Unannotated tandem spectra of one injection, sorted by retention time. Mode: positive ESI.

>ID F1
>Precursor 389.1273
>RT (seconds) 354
89.059 = 100
255.134 = 97
313.069 = 194
314.088 = 118
323.144 = 125
323.167 = 115
324.049 = 97
331.085 = 115
356.078 = 125
359.062 = 140
373.092 = 108
374.102 = 158
375.102 = 172
389.126 = 1000
END

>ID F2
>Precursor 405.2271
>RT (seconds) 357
233.193 = 30
250.940 = 32
283.114 = 27
286.014 = 26
287.068 = 38
296.026 = 30
303.092 = 39
332.051 = 47
348.063 = 37
350.156 = 39
357.088 = 37
375.074 = 100
390.103 = 58
405.225 = 1000
END

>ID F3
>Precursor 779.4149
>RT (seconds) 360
155.078 = 96
185.038 = 68
243.087 = 83
245.148 = 76
333.214 = 123
391.233 = 96
540.817 = 88
551.252 = 76
551.293 = 71
577.541 = 73
634.521 = 76
655.904 = 78
656.128 = 81
779.425 = 1000
END

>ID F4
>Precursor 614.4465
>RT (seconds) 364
96.049 = 94
99.085 = 116
117.089 = 337
142.990 = 109
175.133 = 101
339.183 = 91
433.073 = 120
463.098 = 123
493.893 = 94
557.157 = 116
571.404 = 116
597.438 = 123
599.438 = 87
614.449 = 1000
END

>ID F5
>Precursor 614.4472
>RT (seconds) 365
115.072 = 195
117.088 = 492
133.038 = 154
138.097 = 98
159.142 = 110
223.060 = 228
280.068 = 106
376.885 = 106
411.109 = 102
421.239 = 134
482.942 = 98
573.397 = 106
588.999 = 98
614.448 = 1000
END

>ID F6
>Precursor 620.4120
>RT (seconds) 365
164.935 = 105
177.099 = 96
234.171 = 73
273.173 = 78
277.211 = 128
294.982 = 70
421.329 = 107
477.283 = 87
554.213 = 93
565.684 = 81
582.978 = 93
608.297 = 93
618.194 = 90
620.411 = 1000
END

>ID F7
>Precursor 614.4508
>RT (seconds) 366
115.079 = 138
117.089 = 250
153.045 = 143
233.179 = 128
292.251 = 235
324.890 = 133
328.917 = 133
351.095 = 153
410.008 = 128
458.893 = 138
581.237 = 133
591.158 = 224
597.469 = 138
614.454 = 1000
END

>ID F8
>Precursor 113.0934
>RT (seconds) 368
90.943 = 60
95.061 = 48
95.081 = 258
113.093 = 1000
END

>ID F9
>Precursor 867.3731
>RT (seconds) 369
119.082 = 22
279.045 = 21
291.153 = 24
312.945 = 25
437.189 = 25
453.171 = 1000
453.290 = 25
454.174 = 340
454.305 = 27
455.169 = 121
513.289 = 22
616.775 = 23
635.367 = 30
675.812 = 20
END

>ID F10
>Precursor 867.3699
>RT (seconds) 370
157.096 = 115
184.011 = 107
273.104 = 148
453.167 = 1000
454.170 = 433
455.190 = 152
461.330 = 126
484.743 = 93
505.358 = 104
574.713 = 96
584.539 = 130
593.228 = 100
639.939 = 107
695.888 = 96
END

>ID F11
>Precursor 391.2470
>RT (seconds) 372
93.071 = 42
202.958 = 48
224.014 = 40
314.086 = 39
315.104 = 48
331.078 = 87
331.110 = 43
345.105 = 58
356.095 = 101
359.076 = 246
375.109 = 53
389.119 = 504
389.418 = 48
391.245 = 1000
END

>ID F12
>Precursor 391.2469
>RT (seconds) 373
149.095 = 112
163.033 = 137
169.008 = 108
230.097 = 133
256.040 = 83
298.040 = 90
341.065 = 183
356.087 = 198
359.074 = 295
367.007 = 86
374.094 = 130
389.088 = 97
389.127 = 1000
391.246 = 702
END

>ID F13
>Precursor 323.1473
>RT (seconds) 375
82.072 = 131
87.934 = 141
89.048 = 53
121.100 = 97
144.887 = 97
207.060 = 92
254.914 = 126
264.909 = 107
265.133 = 170
279.024 = 107
321.103 = 83
323.147 = 1000
END

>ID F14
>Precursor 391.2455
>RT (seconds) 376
169.062 = 46
191.904 = 65
202.125 = 44
235.122 = 51
260.158 = 44
289.001 = 53
313.062 = 57
327.133 = 46
331.105 = 58
343.038 = 50
356.097 = 51
377.172 = 55
389.127 = 543
391.245 = 1000
END

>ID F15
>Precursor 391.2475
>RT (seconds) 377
177.080 = 28
184.050 = 25
189.042 = 28
230.962 = 31
313.059 = 32
327.097 = 28
327.311 = 31
356.087 = 60
359.086 = 40
359.182 = 39
374.103 = 52
389.088 = 26
389.128 = 315
391.245 = 1000
END

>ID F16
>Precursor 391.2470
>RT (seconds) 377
258.046 = 23
262.130 = 30
269.175 = 39
280.072 = 28
291.100 = 24
313.065 = 23
316.061 = 38
331.072 = 33
341.017 = 28
359.081 = 62
360.080 = 32
374.116 = 54
389.127 = 235
391.248 = 1000
END

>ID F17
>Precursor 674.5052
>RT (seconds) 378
117.087 = 649
175.134 = 719
176.134 = 263
215.172 = 281
231.151 = 263
475.222 = 412
526.749 = 263
554.820 = 316
561.819 = 263
614.392 = 342
657.476 = 237
658.475 = 237
671.360 = 254
674.514 = 1000
END

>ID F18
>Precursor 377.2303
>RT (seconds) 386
191.112 = 76
246.183 = 99
253.052 = 129
260.962 = 95
290.044 = 106
292.887 = 84
295.218 = 80
331.109 = 76
332.057 = 91
337.190 = 122
363.325 = 76
375.093 = 84
375.215 = 84
377.232 = 1000
END

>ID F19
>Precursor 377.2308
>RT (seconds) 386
97.061 = 117
150.101 = 84
166.949 = 62
228.067 = 65
231.168 = 68
247.160 = 84
271.059 = 78
273.024 = 62
280.981 = 55
299.053 = 36
334.150 = 84
342.074 = 101
375.117 = 130
377.233 = 1000
END

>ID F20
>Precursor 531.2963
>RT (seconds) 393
133.089 = 66
188.971 = 62
208.108 = 58
243.147 = 56
247.132 = 70
285.166 = 73
300.989 = 50
303.167 = 56
326.925 = 54
443.380 = 50
468.265 = 75
499.349 = 71
529.122 = 52
531.294 = 1000
END

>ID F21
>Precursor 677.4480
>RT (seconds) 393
175.128 = 46
266.175 = 57
298.105 = 65
345.985 = 52
367.151 = 52
438.218 = 50
503.205 = 89
572.915 = 65
580.446 = 76
612.047 = 70
673.486 = 65
674.505 = 109
675.909 = 52
677.443 = 1000
END

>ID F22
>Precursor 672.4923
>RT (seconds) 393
115.075 = 389
117.084 = 444
166.880 = 259
174.930 = 241
175.131 = 574
234.194 = 417
273.174 = 269
289.188 = 287
291.220 = 444
358.154 = 231
555.508 = 250
626.033 = 241
669.416 = 1000
670.423 = 639
END

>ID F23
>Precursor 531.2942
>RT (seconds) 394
94.076 = 32
108.087 = 48
133.082 = 55
251.127 = 42
281.175 = 52
403.220 = 47
422.680 = 40
479.066 = 36
485.099 = 36
485.221 = 35
515.362 = 86
516.342 = 54
529.267 = 44
531.297 = 1000
END

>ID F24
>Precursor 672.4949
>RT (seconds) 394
117.086 = 363
173.116 = 225
175.130 = 562
231.156 = 219
233.178 = 200
291.224 = 312
413.857 = 181
465.352 = 275
486.809 = 200
580.728 = 188
669.424 = 475
670.417 = 419
670.448 = 350
672.499 = 1000
END

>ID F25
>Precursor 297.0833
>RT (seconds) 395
207.032 = 146
221.016 = 105
223.025 = 75
225.044 = 365
226.046 = 84
248.990 = 73
266.022 = 93
266.999 = 419
268.997 = 105
281.060 = 130
283.032 = 1000
284.037 = 262
285.034 = 166
294.326 = 82
END

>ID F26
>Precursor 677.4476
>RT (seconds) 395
117.091 = 40
176.144 = 56
177.112 = 43
257.079 = 41
433.109 = 51
516.337 = 50
588.984 = 40
590.910 = 53
612.137 = 41
671.450 = 43
673.495 = 43
675.436 = 51
675.503 = 50
677.444 = 1000
END

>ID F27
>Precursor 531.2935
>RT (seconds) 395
89.054 = 119
149.002 = 124
149.089 = 137
216.086 = 111
233.196 = 142
241.019 = 115
247.120 = 146
282.049 = 142
319.058 = 111
372.054 = 111
420.176 = 146
488.978 = 119
515.359 = 270
531.301 = 1000
END

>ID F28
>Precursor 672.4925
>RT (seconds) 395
115.078 = 224
117.082 = 506
175.132 = 346
233.170 = 212
337.227 = 212
349.265 = 250
359.052 = 218
419.224 = 289
548.913 = 205
553.976 = 186
642.914 = 192
669.420 = 1000
670.409 = 429
672.491 = 744
END

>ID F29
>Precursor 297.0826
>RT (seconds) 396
192.989 = 88
209.008 = 230
225.044 = 444
227.024 = 86
238.976 = 82
248.987 = 112
265.020 = 361
267.000 = 717
267.994 = 152
268.998 = 232
281.054 = 429
283.030 = 1000
284.030 = 174
297.086 = 133
END

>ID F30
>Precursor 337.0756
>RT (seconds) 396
134.102 = 28
135.084 = 21
141.089 = 22
149.011 = 21
149.993 = 17
224.987 = 17
225.058 = 20
226.081 = 18
227.078 = 17
235.112 = 19
254.006 = 20
297.077 = 34
335.180 = 26
337.074 = 1000
END

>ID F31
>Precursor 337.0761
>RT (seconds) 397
78.919 = 85
107.084 = 78
112.986 = 44
149.011 = 66
159.135 = 44
197.030 = 73
225.058 = 63
228.035 = 63
278.098 = 54
301.207 = 63
304.047 = 63
311.051 = 44
316.037 = 59
337.075 = 1000
END

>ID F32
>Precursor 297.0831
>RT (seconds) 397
87.074 = 205
168.930 = 277
191.004 = 277
195.002 = 277
205.021 = 188
225.043 = 268
229.002 = 223
249.015 = 188
265.018 = 241
266.016 = 303
266.996 = 884
268.002 = 188
281.047 = 241
283.026 = 1000
END

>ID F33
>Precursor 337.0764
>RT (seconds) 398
138.097 = 57
149.006 = 44
241.991 = 44
252.940 = 59
253.073 = 59
253.764 = 62
273.188 = 62
274.187 = 47
275.944 = 106
277.099 = 54
298.071 = 52
299.219 = 54
303.058 = 44
337.076 = 1000
END

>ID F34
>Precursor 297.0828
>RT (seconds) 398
137.126 = 440
193.018 = 700
219.177 = 400
233.065 = 420
248.991 = 420
254.984 = 360
255.131 = 400
262.075 = 560
277.092 = 320
281.040 = 360
282.055 = 380
283.037 = 1000
295.228 = 520
297.081 = 340
END

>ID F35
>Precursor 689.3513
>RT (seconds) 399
81.031 = 116
143.061 = 135
224.900 = 85
243.064 = 93
268.022 = 112
328.933 = 104
465.205 = 309
469.313 = 100
481.109 = 124
488.281 = 89
505.346 = 96
676.872 = 100
687.393 = 96
689.353 = 1000
END

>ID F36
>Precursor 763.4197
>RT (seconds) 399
161.128 = 104
226.942 = 81
243.116 = 84
351.193 = 170
354.072 = 149
469.206 = 119
487.321 = 84
544.382 = 87
548.765 = 90
595.996 = 84
743.225 = 99
744.227 = 87
759.453 = 90
763.427 = 1000
END

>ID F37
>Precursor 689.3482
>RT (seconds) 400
127.035 = 98
145.108 = 107
154.083 = 78
176.019 = 127
340.888 = 81
372.859 = 85
465.193 = 202
467.206 = 98
505.346 = 81
575.151 = 107
584.798 = 88
637.467 = 81
676.003 = 104
689.352 = 1000
END

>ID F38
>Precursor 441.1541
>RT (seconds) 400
235.148 = 117
299.105 = 158
300.066 = 258
315.088 = 358
321.066 = 137
324.893 = 125
327.090 = 112
330.083 = 171
343.080 = 667
343.978 = 117
344.089 = 1000
345.097 = 175
439.257 = 154
441.155 = 312
END

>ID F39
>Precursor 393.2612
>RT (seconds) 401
161.131 = 79
231.101 = 79
286.960 = 79
293.693 = 79
323.973 = 73
329.144 = 70
348.746 = 70
361.033 = 76
364.915 = 73
375.866 = 98
381.701 = 79
391.223 = 70
391.254 = 105
393.258 = 1000
END

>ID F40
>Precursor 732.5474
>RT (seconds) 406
118.099 = 312
143.082 = 281
177.110 = 302
193.085 = 292
265.151 = 312
291.182 = 281
317.220 = 344
338.871 = 302
351.189 = 458
492.862 = 323
583.060 = 281
587.376 = 312
715.520 = 354
732.555 = 1000
END

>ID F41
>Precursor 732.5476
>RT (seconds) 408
117.086 = 1000
157.069 = 207
175.131 = 533
233.183 = 189
234.194 = 183
333.195 = 148
341.146 = 249
349.020 = 219
349.262 = 213
522.605 = 154
526.211 = 177
544.772 = 172
715.522 = 213
732.555 = 870
END

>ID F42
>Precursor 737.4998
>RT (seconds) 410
89.057 = 54
117.087 = 58
133.083 = 45
282.169 = 54
285.169 = 51
286.182 = 45
443.969 = 45
479.299 = 54
486.777 = 49
734.555 = 52
735.421 = 59
735.460 = 56
735.574 = 54
737.508 = 1000
END

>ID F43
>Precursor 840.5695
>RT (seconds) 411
89.059 = 209
133.085 = 223
177.162 = 115
377.194 = 119
438.031 = 133
567.251 = 126
628.443 = 115
639.861 = 137
668.855 = 108
712.986 = 115
823.535 = 151
824.535 = 191
837.448 = 115
840.566 = 1000
END

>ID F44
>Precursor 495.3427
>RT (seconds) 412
89.056 = 158
93.068 = 134
107.068 = 146
133.084 = 781
144.077 = 182
166.087 = 134
173.086 = 186
221.141 = 263
265.166 = 219
370.741 = 134
437.232 = 186
481.261 = 348
489.308 = 138
493.316 = 1000
END

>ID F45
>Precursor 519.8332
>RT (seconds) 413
89.055 = 903
133.082 = 821
177.115 = 704
188.103 = 469
210.111 = 418
232.127 = 408
235.133 = 311
252.167 = 342
254.141 = 1000
283.180 = 418
349.184 = 469
481.271 = 373
500.828 = 362
511.826 = 342
END

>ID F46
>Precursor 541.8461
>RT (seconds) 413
89.057 = 720
113.131 = 259
133.086 = 1000
134.089 = 266
177.111 = 376
221.138 = 255
243.153 = 493
254.151 = 316
393.221 = 309
530.853 = 309
533.330 = 418
533.839 = 291
539.879 = 394
541.852 = 489
END

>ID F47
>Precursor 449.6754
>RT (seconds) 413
84.040 = 174
130.048 = 535
186.024 = 67
266.126 = 67
282.111 = 59
367.197 = 63
375.172 = 61
388.153 = 85
412.145 = 78
412.661 = 69
419.654 = 89
441.152 = 102
442.163 = 104
449.673 = 1000
END

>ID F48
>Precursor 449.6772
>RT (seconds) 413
76.032 = 109
84.040 = 202
102.063 = 72
130.048 = 709
177.032 = 115
177.107 = 104
252.100 = 203
282.108 = 75
400.189 = 78
412.162 = 174
441.668 = 94
442.159 = 88
445.202 = 73
449.676 = 1000
END

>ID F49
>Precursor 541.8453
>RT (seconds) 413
89.059 = 370
133.084 = 470
155.099 = 288
166.093 = 297
175.095 = 292
177.114 = 1000
221.142 = 502
232.132 = 269
243.152 = 311
254.144 = 479
283.182 = 269
459.272 = 279
533.829 = 274
539.351 = 297
END

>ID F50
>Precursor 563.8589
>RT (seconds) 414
87.040 = 226
89.055 = 844
133.084 = 1000
177.105 = 576
199.127 = 439
210.117 = 278
221.141 = 476
232.127 = 193
437.228 = 250
525.268 = 222
553.380 = 278
555.849 = 562
556.340 = 241
561.374 = 189
END

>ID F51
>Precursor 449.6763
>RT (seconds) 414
76.033 = 138
84.041 = 303
130.049 = 826
177.035 = 194
188.067 = 128
199.081 = 125
243.043 = 122
273.148 = 151
418.160 = 148
419.663 = 214
421.180 = 125
441.171 = 286
441.671 = 138
449.672 = 1000
END

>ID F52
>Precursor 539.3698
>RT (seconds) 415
124.078 = 107
159.089 = 114
168.101 = 114
199.126 = 240
270.139 = 111
276.154 = 114
298.169 = 107
323.158 = 122
363.185 = 181
482.278 = 125
533.834 = 151
537.278 = 144
537.347 = 1000
539.367 = 188
END

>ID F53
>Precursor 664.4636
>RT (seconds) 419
89.055 = 109
121.062 = 131
277.222 = 153
349.176 = 116
374.047 = 135
471.377 = 127
514.376 = 127
543.195 = 153
559.392 = 98
575.329 = 98
628.331 = 102
647.425 = 120
647.451 = 189
664.469 = 1000
END

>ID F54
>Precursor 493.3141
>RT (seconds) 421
104.103 = 111
123.118 = 107
163.071 = 95
177.052 = 91
193.119 = 91
195.027 = 99
199.939 = 103
206.109 = 107
246.034 = 111
292.815 = 99
400.130 = 123
419.686 = 103
428.044 = 144
493.319 = 1000
END

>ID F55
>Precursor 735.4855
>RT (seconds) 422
115.068 = 83
204.930 = 73
302.069 = 56
333.175 = 91
406.231 = 78
436.298 = 56
437.236 = 65
473.006 = 59
510.772 = 62
547.341 = 59
591.018 = 59
687.382 = 59
715.478 = 65
735.486 = 1000
END

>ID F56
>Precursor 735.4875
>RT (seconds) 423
118.088 = 73
163.115 = 55
174.105 = 61
177.024 = 61
201.037 = 55
227.054 = 73
320.955 = 88
429.960 = 55
453.013 = 71
514.245 = 55
626.927 = 61
662.676 = 71
732.272 = 55
735.490 = 1000
END

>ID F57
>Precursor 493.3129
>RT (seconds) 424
119.048 = 90
131.065 = 106
188.098 = 112
215.095 = 103
221.141 = 144
243.158 = 87
281.168 = 96
317.186 = 87
334.941 = 96
356.399 = 144
438.730 = 128
454.040 = 90
473.295 = 176
493.315 = 1000
END

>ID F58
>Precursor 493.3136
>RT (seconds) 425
129.980 = 800
169.112 = 771
237.224 = 771
267.158 = 886
290.113 = 1000
315.218 = 857
329.269 = 657
354.924 = 629
357.173 = 686
392.335 = 743
432.168 = 771
451.994 = 800
473.341 = 771
491.251 = 829
END

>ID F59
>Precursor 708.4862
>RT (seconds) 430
121.061 = 86
177.128 = 98
233.192 = 145
291.137 = 102
311.118 = 98
375.192 = 184
405.172 = 133
467.111 = 102
527.424 = 125
583.221 = 114
609.000 = 118
685.559 = 90
691.473 = 180
708.487 = 1000
END

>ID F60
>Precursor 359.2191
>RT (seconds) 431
89.055 = 63
141.015 = 42
150.978 = 77
153.132 = 45
164.938 = 58
169.084 = 53
171.951 = 79
201.086 = 98
259.084 = 95
261.021 = 45
266.257 = 82
296.959 = 55
329.130 = 66
359.222 = 1000
END

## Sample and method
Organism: Citrus sinensis
Instrument: maXis 4G
Study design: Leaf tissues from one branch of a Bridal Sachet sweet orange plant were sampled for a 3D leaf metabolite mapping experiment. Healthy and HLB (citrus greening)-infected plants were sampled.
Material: leaf
Extract: ethanol (100%)
Title: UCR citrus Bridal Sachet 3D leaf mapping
